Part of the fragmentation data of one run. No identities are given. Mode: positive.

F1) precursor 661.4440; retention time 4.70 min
m/z 301.0757; 416 | 301.2099; 2363 | 302.2078; 134 | 348.1739; 200 | 381.1832; 382 | 383.2147; 672 | 483.3598; 203 | 521.4206; 225 | 573.4332; 280 | 579.4297; 1075 | 580.4445; 213 | 590.4883; 343 | 626.4705; 234 | 645.4399; 361 | 661.4363; 9999

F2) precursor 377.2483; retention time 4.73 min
m/z 98.0585; 345 | 197.0730; 331 | 297.2409; 322 | 377.2429; 9999

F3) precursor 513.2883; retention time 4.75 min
m/z 134.0879; 1691 | 214.9384; 765 | 251.2001; 491 | 407.2384; 1047 | 513.2811; 9999

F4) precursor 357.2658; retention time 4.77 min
m/z 80.0244; 1084 | 101.0591; 2058 | 191.1065; 867 | 197.0788; 988 | 209.0776; 2001 | 265.0981; 825 | 265.2449; 533 | 324.9930; 1399 | 357.2623; 9999

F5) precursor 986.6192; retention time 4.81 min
m/z 206.0546; 431 | 245.0165; 569 | 363.0997; 1825 | 536.3857; 782 | 600.3934; 491 | 715.4247; 628 | 756.4592; 533 | 757.4736; 593 | 758.4839; 474 | 771.5181; 8359 | 772.5204; 953 | 774.4705; 543 | 882.5106; 537 | 895.5133; 9999 | 896.0905; 424 | 896.5131; 919 | 898.5157; 1244 | 899.5383; 1173 | 900.5325; 1456 | 929.3679; 1011 | 954.5790; 6635 | 955.5894; 1755 | 986.6080; 3596

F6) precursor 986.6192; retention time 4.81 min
m/z 430.2356; 442 | 632.7612; 369 | 771.5096; 1400 | 895.5087; 1664 | 896.5070; 569 | 927.5402; 278 | 954.5839; 3076 | 955.5837; 394 | 986.6057; 9999

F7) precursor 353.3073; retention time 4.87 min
m/z 72.0803; 476 | 89.0631; 846 | 108.0887; 614 | 120.0864; 471 | 239.1786; 452 | 263.2347; 386 | 335.2899; 611 | 353.3024; 9999

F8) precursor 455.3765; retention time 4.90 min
m/z 67.0547; 491 | 85.0620; 933 | 105.0320; 1059 | 185.0756; 673 | 207.0976; 304 | 209.0835; 263 | 314.2746; 576 | 455.3701; 9999

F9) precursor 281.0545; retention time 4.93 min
m/z 67.0557; 1511 | 133.0133; 730 | 265.0192; 3261 | 281.0508; 9999

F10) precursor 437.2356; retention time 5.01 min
m/z 95.0266; 831 | 159.0675; 912 | 165.1615; 124 | 207.1544; 289 | 249.1969; 379 | 279.2134; 428 | 377.1905; 1172 | 395.2778; 132 | 396.1850; 514 | 419.3513; 296 | 420.3850; 358 | 437.2296; 9999

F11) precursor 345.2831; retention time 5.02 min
m/z 85.0654; 3296 | 91.0558; 1878 | 95.0839; 9999 | 106.0715; 5302 | 119.0870; 9553 | 135.0805; 4715 | 135.1192; 5050 | 137.0574; 3802 | 144.1074; 3759 | 175.1096; 8366 | 175.1490; 2521 | 185.1314; 2311 | 211.1450; 5374 | 227.1818; 1502 | 239.1778; 993 | 263.2002; 6499 | 271.2045; 5715 | 271.2396; 5927 | 276.2026; 3295 | 313.2507; 5222

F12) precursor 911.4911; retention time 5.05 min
m/z 911.4818; 9999 | 911.6133; 1788 | 911.9434; 439

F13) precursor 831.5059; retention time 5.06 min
m/z 64.9767; 4504 | 89.0583; 615 | 119.0854; 1134 | 130.0692; 1293 | 147.1182; 2236 | 155.0089; 1647 | 173.0950; 2337 | 184.0743; 3003 | 205.1174; 1276 | 231.1694; 639 | 251.1532; 613 | 403.0279; 785 | 465.2378; 704 | 617.4850; 867 | 647.4995; 590 | 724.0441; 988 | 799.5391; 1567 | 831.4985; 9999

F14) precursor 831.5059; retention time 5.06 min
m/z 83.0851; 997 | 133.1032; 359 | 215.1404; 1172 | 267.2115; 881 | 496.2653; 1267 | 546.3505; 494 | 560.4384; 1186 | 831.4971; 9999

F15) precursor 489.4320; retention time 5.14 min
m/z 165.0910; 9999 | 322.9130; 421 | 369.1251; 359 | 377.1860; 4555 | 378.1856; 675 | 428.3676; 2358 | 429.0822; 671 | 431.3465; 726 | 432.9669; 1369 | 433.2470; 1194 | 454.2321; 711 | 473.1450; 614 | 489.4263; 4899

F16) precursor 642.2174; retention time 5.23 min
m/z 73.0465; 1527 | 133.0158; 1160 | 221.0752; 401 | 229.1454; 568 | 237.0771; 3591 | 266.9971; 768 | 281.0493; 2431 | 295.2271; 717 | 342.0217; 357 | 355.0712; 9999 | 356.0743; 1256 | 371.0984; 1070 | 429.0878; 612 | 507.4038; 389

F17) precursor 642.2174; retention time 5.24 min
m/z 206.1046; 934 | 223.0617; 1058 | 237.0783; 1615 | 267.0023; 338 | 281.0490; 1837 | 313.2744; 588 | 341.0190; 583 | 355.0705; 9999 | 356.0711; 710 | 369.2623; 1318 | 371.0999; 5649 | 372.0986; 1426 | 405.4052; 609 | 429.0873; 1166 | 430.0883; 864 | 445.1209; 2583 | 467.3722; 1026 | 507.4018; 366 | 593.1562; 521

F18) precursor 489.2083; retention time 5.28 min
m/z 139.0717; 4466 | 193.0816; 1609 | 221.1172; 2429 | 239.0896; 1238 | 321.1201; 2389 | 453.2231; 6395 | 489.2011; 9999

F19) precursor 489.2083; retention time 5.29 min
m/z 346.3343; 5981 | 433.2458; 4303 | 453.2247; 7890 | 454.2227; 9999 | 457.2424; 3137 | 472.3315; 6511

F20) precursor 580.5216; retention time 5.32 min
m/z 89.0609; 2156 | 125.1309; 688 | 133.0871; 999 | 163.1088; 2396 | 184.0744; 1092 | 273.1507; 1120 | 283.1724; 448 | 416.0334; 761 | 423.3299; 944 | 563.4708; 1456 | 580.5147; 9999

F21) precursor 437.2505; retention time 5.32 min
m/z 100.1109; 2566 | 104.9915; 1914 | 132.9859; 1116 | 355.2589; 9999

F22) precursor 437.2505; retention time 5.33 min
m/z 135.0809; 1306 | 355.2565; 9999 | 356.2597; 1858 | 419.3087; 463

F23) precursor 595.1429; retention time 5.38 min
m/z 223.0653; 1158 | 267.0002; 652 | 281.0527; 3537 | 297.0850; 1383 | 313.2747; 368 | 338.1102; 1728 | 355.0700; 9999 | 356.0660; 1610 | 371.1025; 2937 | 442.2158; 3718 | 577.5005; 1684

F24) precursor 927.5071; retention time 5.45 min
m/z 106.0728; 470 | 149.0933; 348 | 199.1275; 314 | 223.0627; 1040 | 257.2279; 240 | 281.0472; 265 | 286.9903; 1784 | 341.0182; 203 | 429.0885; 168 | 430.0844; 252 | 430.2701; 265 | 431.0782; 341 | 446.1177; 335 | 477.3633; 183 | 561.3712; 157 | 649.5104; 107 | 650.5203; 1824 | 663.4901; 479 | 709.4003; 251 | 719.3785; 152 | 826.5005; 166 | 927.4961; 9999

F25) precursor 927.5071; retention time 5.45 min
m/z 145.1190; 431 | 223.0605; 118 | 281.0543; 190 | 282.0524; 490 | 286.9894; 679 | 291.2638; 164 | 325.1796; 481 | 355.0700; 432 | 363.2916; 516 | 415.0349; 97 | 429.0897; 106 | 447.1029; 586 | 450.4381; 303 | 553.4427; 92 | 649.5121; 291 | 649.6710; 221 | 650.5215; 1260 | 651.5279; 156 | 667.5291; 363 | 786.4989; 308 | 927.4972; 9999

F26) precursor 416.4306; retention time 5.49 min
m/z 73.0626; 442 | 142.0269; 180 | 142.0926; 523 | 184.0743; 472 | 309.1592; 892 | 357.1423; 2097 | 416.4254; 9999

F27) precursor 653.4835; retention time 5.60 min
m/z 81.0324; 9999 | 86.1039; 9574 | 184.0740; 4656 | 196.1055; 4376 | 289.2116; 1815 | 290.2246; 3578 | 317.2043; 3798 | 319.2257; 5488 | 327.2545; 2308 | 339.2935; 3578 | 354.2265; 8984 | 355.2853; 1377 | 359.1681; 3100 | 371.1784; 4119 | 373.2348; 5048 | 397.2445; 1052 | 416.0359; 2940

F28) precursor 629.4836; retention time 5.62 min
m/z 89.0602; 858 | 133.0875; 1327 | 221.1383; 538 | 297.1102; 1168 | 342.3024; 508 | 363.1454; 617 | 416.2536; 464 | 465.3455; 421 | 470.2605; 533 | 629.4752; 9999

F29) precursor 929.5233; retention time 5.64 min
m/z 165.0938; 421 | 286.9900; 2040 | 322.2450; 259 | 469.3222; 693 | 650.5212; 425 | 651.5331; 387 | 652.5344; 2189 | 653.5375; 446 | 847.5502; 503 | 854.5712; 460 | 903.5150; 469 | 929.5123; 9999

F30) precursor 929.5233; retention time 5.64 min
m/z 286.9879; 441 | 498.4274; 292 | 504.4099; 593 | 652.5386; 2209 | 653.0300; 313 | 653.5389; 387 | 702.5295; 220 | 875.5237; 348 | 911.4935; 403 | 929.5149; 9999

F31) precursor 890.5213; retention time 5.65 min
m/z 162.9542; 380 | 181.1356; 551 | 228.0362; 1278 | 575.3929; 1036 | 707.4418; 668 | 808.5906; 733 | 831.4401; 9999 | 832.4400; 1216 | 875.5259; 817 | 890.5097; 9652

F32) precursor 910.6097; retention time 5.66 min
m/z 173.1311; 311 | 184.0732; 9174 | 185.0734; 736 | 226.1663; 497 | 247.1633; 378 | 281.0483; 700 | 284.0225; 689 | 285.0271; 327 | 298.0897; 317 | 339.2935; 340 | 355.0706; 1117 | 371.0934; 360 | 430.0909; 436 | 489.0535; 395 | 650.5218; 2333 | 651.5319; 2311 | 852.5529; 9999 | 853.5569; 1886

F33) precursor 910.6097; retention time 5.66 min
m/z 184.0734; 1618 | 281.0486; 315 | 650.5179; 481 | 651.5371; 1477 | 852.5524; 9999 | 853.5549; 1313

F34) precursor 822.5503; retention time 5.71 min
m/z 67.0540; 444 | 95.0845; 2496 | 104.1054; 339 | 128.1069; 685 | 143.0888; 440 | 184.0723; 7402 | 185.0716; 628 | 209.1306; 656 | 637.5192; 9999 | 638.5229; 2031 | 639.3712; 330 | 804.5557; 1929 | 822.5561; 1822

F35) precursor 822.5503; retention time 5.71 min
m/z 83.0498; 754 | 142.0847; 676 | 184.0717; 929 | 211.1499; 1186 | 279.2102; 552 | 393.3320; 604 | 419.2269; 537 | 476.2579; 344 | 563.4965; 310 | 637.4564; 366 | 637.5201; 9999 | 638.5252; 1509 | 804.5578; 2527 | 822.5497; 5068

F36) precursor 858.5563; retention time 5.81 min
m/z 124.9978; 352 | 184.0734; 9999 | 185.0754; 1420 | 186.0776; 561 | 187.0784; 370 | 207.9982; 9657 | 262.0557; 786 | 283.0208; 1957 | 319.2107; 626 | 548.3371; 612 | 599.5018; 311 | 651.5368; 1348 | 673.5194; 2929 | 674.5209; 499 | 692.5248; 468 | 771.4976; 1821 | 776.5085; 345

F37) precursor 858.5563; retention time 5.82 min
m/z 83.0837; 2475 | 184.0721; 9999 | 186.0744; 530 | 207.9965; 6808 | 283.0165; 2164 | 575.2571; 1619 | 595.3297; 559 | 651.5259; 1596 | 673.5164; 3906 | 715.5087; 461 | 817.5049; 549 | 826.5231; 1292 | 840.5469; 617

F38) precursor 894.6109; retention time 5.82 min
m/z 184.0728; 1005 | 386.1925; 655 | 781.5525; 137 | 876.5217; 428 | 894.5995; 9999

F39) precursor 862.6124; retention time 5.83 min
m/z 86.0968; 738 | 107.0845; 609 | 184.0742; 9189 | 185.0732; 640 | 534.3281; 642 | 602.5243; 518 | 603.5368; 943 | 677.5462; 2956 | 804.5549; 9999 | 805.5609; 1368 | 810.4431; 1003 | 826.5282; 542

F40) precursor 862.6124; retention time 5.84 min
m/z 184.0720; 2905 | 269.2248; 512 | 397.1175; 417 | 603.5221; 470 | 677.5494; 1670 | 678.5545; 674 | 804.5542; 9999 | 805.5554; 1411 | 826.5346; 593 | 862.6234; 980

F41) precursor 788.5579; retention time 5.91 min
m/z 95.0837; 551 | 105.0710; 861 | 123.1154; 442 | 184.0733; 9999 | 185.0735; 731 | 185.1293; 360 | 583.4963; 575 | 584.4702; 630 | 603.5333; 2593 | 605.4560; 1623 | 645.4762; 422 | 647.4994; 2739 | 648.5070; 542 | 685.4101; 409 | 729.4470; 1329 | 788.5477; 2964

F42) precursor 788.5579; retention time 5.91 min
m/z 146.9813; 287 | 184.0734; 4533 | 337.2734; 375 | 522.2755; 410 | 527.3087; 188 | 532.8093; 151 | 578.5128; 249 | 603.5356; 3484 | 604.2964; 320 | 604.5335; 790 | 605.4489; 1021 | 647.5020; 2237 | 648.5093; 594 | 715.4360; 335 | 726.5051; 164 | 729.4539; 737 | 730.5391; 1476 | 752.5082; 248 | 771.4514; 616 | 788.5474; 9999

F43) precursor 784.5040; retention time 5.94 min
m/z 86.0971; 9690 | 120.9662; 4862 | 137.0584; 5059 | 164.0069; 9999 | 184.0750; 3468 | 337.2796; 8392 | 400.9868; 2533 | 543.4346; 2771 | 599.4890; 4727 | 643.4716; 9915 | 661.4839; 4783 | 725.4467; 8066 | 741.4432; 7869 | 742.4566; 2179 | 757.4467; 2200

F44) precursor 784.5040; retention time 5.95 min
m/z 121.0663; 1327 | 164.0105; 5000 | 167.0694; 3988 | 184.0726; 6754 | 207.9982; 9999 | 643.4622; 3187

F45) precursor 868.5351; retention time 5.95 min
m/z 184.0728; 9999 | 455.1849; 3165 | 684.9974; 3748 | 853.5576; 1103

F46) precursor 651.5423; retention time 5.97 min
m/z 119.0853; 705 | 123.1140; 1217 | 201.1251; 529 | 263.2332; 1068 | 265.1667; 660 | 267.2075; 538 | 279.2327; 970 | 307.2240; 389 | 339.2886; 3108 | 353.2679; 3806 | 429.0977; 272 | 548.3265; 867 | 616.5068; 266 | 617.5120; 1897 | 635.5264; 455 | 651.5335; 9999

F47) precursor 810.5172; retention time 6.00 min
m/z 85.0658; 297 | 87.0993; 274 | 120.9676; 214 | 184.0731; 738 | 185.0752; 446 | 207.9979; 208 | 341.3121; 496 | 550.0117; 104 | 554.2990; 185 | 625.5192; 1510 | 651.5320; 110 | 669.4827; 697 | 670.4854; 227 | 743.4581; 249 | 767.4648; 665 | 808.4813; 263 | 810.5051; 9999

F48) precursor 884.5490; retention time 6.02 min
m/z 184.0740; 1961 | 186.0753; 514 | 619.4709; 881 | 619.5241; 654 | 701.5010; 331 | 741.5153; 357 | 743.4554; 2732 | 802.5333; 9999 | 803.5399; 2871

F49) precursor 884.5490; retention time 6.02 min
m/z 585.3243; 1111 | 620.2133; 377 | 625.5231; 575 | 625.5511; 227 | 744.4565; 371 | 802.5361; 7333 | 803.5383; 2763 | 884.5362; 9999

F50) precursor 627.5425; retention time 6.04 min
m/z 105.0689; 1631 | 107.0849; 2043 | 235.1333; 834 | 241.1926; 2416 | 313.2735; 1559 | 314.2724; 2597 | 328.2636; 580 | 333.2346; 992 | 335.2566; 3532 | 340.2953; 556 | 341.3042; 2729 | 341.3405; 1800 | 349.2779; 778 | 576.2416; 643 | 592.5056; 449 | 611.4653; 739 | 627.5391; 9999

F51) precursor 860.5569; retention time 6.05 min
m/z 83.0855; 3390 | 164.0063; 1898 | 165.0148; 2012 | 184.0717; 2524 | 185.0757; 986 | 186.0751; 4909 | 207.9999; 3275 | 601.5127; 1743 | 653.5379; 712 | 675.5215; 2022 | 719.4556; 3515 | 773.5202; 577 | 778.5352; 9999 | 779.5363; 5007 | 802.5294; 3709 | 803.5485; 364 | 841.5488; 1674

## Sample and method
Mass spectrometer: 6560 Q-TOF LC/MS
Study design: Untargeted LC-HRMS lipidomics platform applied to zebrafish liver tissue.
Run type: pooled QC
Study: Lipidomics of zebrafish liver tissues
Accession: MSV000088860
